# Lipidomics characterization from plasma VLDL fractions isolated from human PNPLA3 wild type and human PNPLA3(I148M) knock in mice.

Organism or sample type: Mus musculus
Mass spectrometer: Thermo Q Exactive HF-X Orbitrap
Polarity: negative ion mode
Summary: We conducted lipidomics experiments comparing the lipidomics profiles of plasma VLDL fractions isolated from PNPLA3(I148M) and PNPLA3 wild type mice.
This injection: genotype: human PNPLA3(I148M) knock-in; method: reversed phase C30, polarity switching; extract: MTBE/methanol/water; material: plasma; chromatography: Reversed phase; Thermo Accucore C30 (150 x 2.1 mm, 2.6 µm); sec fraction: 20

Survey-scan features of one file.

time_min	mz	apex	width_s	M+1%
12.20	552.9428	8.4e4	18	-
12.20	278.1110	8.3e4	18	-
12.22	699.6183	1.0e5	16	-
12.22	467.9486	7.3e4	15	-
12.22	346.9975	7.1e4	18	-
12.23	262.0749	2.1e5	15	-
12.23	568.8913	1.8e5	20	-
12.23	526.8165	1.5e5	12	-
12.23	539.8650	1.3e5	11	-
12.23	208.0725	1.3e5	18	-
12.23	488.9493	1.1e5	12	-
12.23	483.9608	1.0e5	13	-
12.25	422.9369	1.4e5	12	-
12.25	600.8543	1.2e5	13	-
12.25	602.8516	1.1e5	15	-
12.25	582.8442	1.0e5	13	-
12.25	434.9809	1.0e5	13	-
12.25	541.8622	1.0e5	13	-
12.25	425.4004	9.6e4	15	-
12.25	411.3848	8.5e4	20	-
12.25	299.9190	7.9e4	6	-
12.26	620.7992	1.4e5	12	-
12.26	427.9715	1.3e5	11	-
12.26	507.9009	1.1e5	16	-
12.26	496.8501	1.1e5	13	-
12.26	598.8567	1.0e5	12	-
12.26	496.9739	7.3e4	12	-
12.26	501.9098	5.9e4	6	-
12.28	534.8672	2.1e5	13	-
12.28	540.8334	1.7e5	14	-
12.28	519.9194	1.7e5	14	-
12.28	876.5774	1.4e5	11	-
12.28	474.9075	1.4e5	14	-
12.28	413.0903	1.3e5	19	-
12.28	454.9009	1.3e5	13	-
12.28	424.9339	1.0e5	16	-
12.28	303.9140	9.6e4	10	-
12.28	209.1541	9.4e4	16	-
12.28	342.0533	8.9e4	14	-
12.28	462.8890	8.1e4	12	-
12.28	344.0909	8.0e4	21	-
12.28	362.9414	5.4e4	7	-
12.29	212.9789	1.8e5	23	-
12.29	253.1449	1.3e5	24	-
12.29	358.0858	9.1e4	20	-
12.29	455.4118	8.2e4	19	-
12.29	544.8275	7.4e4	11	-
12.29	407.1691	7.4e4	12	-
12.31	576.8162	1.5e5	14	-
12.31	528.8141	1.3e5	13	-
12.31	918.6146	1.1e5	8	-
12.31	544.8522	1.1e5	12	-
12.31	386.1298	1.1e5	7	-
12.31	294.9538	7.8e4	35	-
12.31	457.1670	7.2e4	17	-
12.32	505.9036	1.8e5	12	-
12.32	566.8928	1.8e5	13	-
12.32	553.8807	1.6e5	12	-
12.32	542.8301	1.6e5	12	-
12.32	521.9163	1.4e5	14	-
12.32	722.6179	1.0e5	13	70
12.32	467.4475	9.7e4	19	-
12.32	397.3691	9.7e4	12	-
12.32	502.8812	9.7e4	11	-
12.32	793.6297	9.0e4	9	-
12.32	468.9160	8.3e4	5	-
12.32	436.9521	8.0e4	12	-
12.32	218.0780	7.5e4	10	-
12.32	557.8748	6.9e4	6	-
12.32	624.7943	6.5e4	8	-
12.33	508.8692	2.0e5	14	-
12.33	564.8956	1.9e5	16	-
12.33	470.9134	1.9e5	13	-
12.33	532.9318	1.6e5	13	-
12.33	224.9360	1.5e5	20	-
12.33	770.9616	1.3e5	14	-
12.33	558.8682	1.2e5	9	-
12.33	538.8374	1.2e5	12	-
12.33	510.8910	1.1e5	12	-
12.33	524.8200	9.9e4	12	-
12.33	247.7947	9.8e4	67	-
12.33	622.7969	9.7e4	10	-
12.33	436.9782	9.0e4	10	-
12.33	236.1056	8.2e4	10	-
12.33	735.5830	7.9e4	27	-
12.35	570.8252	1.8e5	13	-
12.35	574.8192	1.7e5	13	-
12.35	471.9428	1.5e5	13	-
12.35	701.5856	1.3e5	24	-
12.35	248.8291	1.1e5	62	-
12.35	690.9554	1.0e5	18	-
12.35	428.9638	8.8e4	9	-
12.35	527.4665	8.4e4	12	-
12.35	290.1194	8.3e4	11	-
12.35	438.9496	7.3e4	12	-
12.35	589.8390	6.4e4	9	-
12.37	590.8327	1.7e5	13	-
12.37	517.9224	1.6e5	13	-
12.37	510.8658	1.3e5	7	-
12.37	844.9493	1.1e5	16	-
